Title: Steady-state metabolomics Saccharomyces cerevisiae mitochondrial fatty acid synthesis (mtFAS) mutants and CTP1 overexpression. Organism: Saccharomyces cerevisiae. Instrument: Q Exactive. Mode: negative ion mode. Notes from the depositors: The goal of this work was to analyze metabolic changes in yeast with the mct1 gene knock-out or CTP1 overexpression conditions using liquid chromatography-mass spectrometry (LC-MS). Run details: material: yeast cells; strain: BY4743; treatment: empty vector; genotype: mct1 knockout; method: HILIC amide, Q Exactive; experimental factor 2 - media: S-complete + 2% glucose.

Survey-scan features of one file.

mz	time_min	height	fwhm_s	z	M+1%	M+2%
171.007	12.33	3.1e6	8	-	-	-
116.929	12.33	2.7e6	16	-	-	-
194.934	12.33	4.3e6	2	-	-	-
700.972	12.33	3.3e6	3	-	-	-
336.859	12.34	7.7e6	4	-	-	-
684.998	12.34	5.1e6	4	-	-	-
438.091	12.35	1.5e7	4	-	-	-
128.036	12.35	1.6e7	40	1	8	-
566.051	12.36	1.5e7	5	1	27	-
587.030	12.36	5.0e6	4	1	16	-
336.868	12.37	3.6e6	3	-	-	-
259.013	12.37	3.4e6	5	1	9	-
603.004	12.37	3.1e6	3	1	18	15
352.842	12.37	2.8e6	3	-	-	-
401.016	12.37	4.1e6	5	1	12	-
198.909	12.37	3.3e6	6	-	-	-
179.056	12.38	7.8e6	8	-	-	-
232.893	12.38	6.5e6	4	-	-	-
154.062	12.38	4.0e6	6	-	-	-
216.919	12.38	1.9e7	6	-	-	-
347.040	12.38	3.0e6	6	-	-	-
300.049	12.38	2.5e6	10	-	-	-
352.852	12.39	5.1e6	4	-	-	-
336.878	12.39	4.8e6	6	-	-	-
115.004	12.39	2.5e6	13	-	-	-
133.015	12.39	6.4e6	12	-	-	-
369.967	12.39	4.4e6	6	1	9	10
130.088	12.39	3.3e6	25	-	-	-
272.000	12.40	1.4e7	7	-	-	-
232.902	12.42	8.7e6	8	-	-	-
194.937	12.42	4.1e6	7	-	-	-
214.892	12.42	3.5e6	9	-	-	-
237.028	12.42	1.5e7	6	1	7	-
333.059	12.42	5.1e6	4	1	12	-
557.080	12.42	3.4e6	5	1	19	-
330.879	12.43	6.0e6	7	-	-	-
352.862	12.43	5.0e6	8	-	-	-
662.102	12.44	1.2e7	5	1	25	5
296.895	12.44	3.5e6	8	-	-	-
158.926	12.44	1.0e7	8	-	-	-
205.035	12.44	8.7e6	5	1	10	-
196.895	12.44	6.8e6	9	-	-	-
439.086	12.45	1.3e7	7	1	18	-
638.031	12.45	1.0e7	5	1	19	6
450.839	12.45	3.8e6	7	-	-	-
660.013	12.45	2.8e6	5	1	21	-
314.905	12.45	1.5e7	8	-	-	-
782.061	12.45	8.5e6	5	1	29	7
562.036	12.45	2.5e6	5	1	19	-
111.009	12.46	3.6e6	2	-	-	-
336.888	12.47	8.5e6	8	-	-	-
434.865	12.47	4.5e6	7	-	-	-
334.851	12.47	2.6e6	9	-	-	-
318.877	12.47	4.7e6	8	-	-	-
456.848	12.47	2.7e6	7	-	-	-
176.927	12.48	4.3e6	4	-	-	-
178.885	12.49	7.4e6	9	-	-	-
166.975	12.49	1.5e7	4	1	5	3
112.041	12.50	4.0e6	1	-	-	-
264.942	12.50	2.8e6	3	-	-	-
356.990	12.50	9.9e6	4	1	7	4
134.048	12.51	9.3e6	15	-	-	-
174.947	12.51	2.5e6	16	-	-	-
113.025	12.52	5.5e6	8	-	-	-
448.004	12.52	4.2e6	6	1	14	-
545.982	12.52	3.6e6	6	-	-	-
519.052	12.54	4.8e6	4	1	13	-
580.044	12.54	2.4e6	8	-	-	-
678.020	12.54	2.7e6	6	-	-	-
85.030	12.54	7.2e6	1	1	8	-
168.991	12.54	4.7e6	5	-	-	-
193.024	12.54	3.2e6	19	-	-	-
403.120	12.55	3.4e6	5	-	-	-
184.986	12.55	1.9e7	8	1	5	-
400.146	12.55	1.7e7	7	1	16	5
130.051	12.55	6.0e6	6	1	9	-
520.105	12.55	5.7e6	7	-	-	-
178.973	12.55	4.9e6	24	-	-	-
536.079	12.55	3.2e6	8	1	19	-
383.131	12.56	8.4e6	5	-	-	-
164.957	12.56	5.9e6	12	-	-	-
71.014	12.56	5.4e6	6	-	-	-
337.089	12.56	5.0e6	5	-	-	-
190.072	12.56	3.9e6	6	-	-	-
789.137	12.56	3.3e6	4	-	-	-
441.110	12.56	2.8e6	5	-	-	-
322.114	12.57	1.2e7	6	1	15	-
202.072	12.57	9.4e6	6	-	-	-
113.025	12.57	7.8e6	3	-	-	-
318.059	12.57	7.2e6	6	-	-	-
408.112	12.57	3.5e6	6	1	15	-
801.215	12.57	3.1e6	4	1	30	-
154.051	12.57	3.0e6	5	-	-	-
100.041	12.57	2.6e6	6	-	-	-
220.083	12.57	2.0e7	6	1	10	-
232.083	12.57	1.6e7	6	1	12	-
322.044	12.57	1.4e7	6	1	13	-
280.104	12.57	1.1e7	6	1	12	-
160.062	12.57	9.6e6	6	-	-	-
574.035	12.57	8.4e6	8	-	-	-
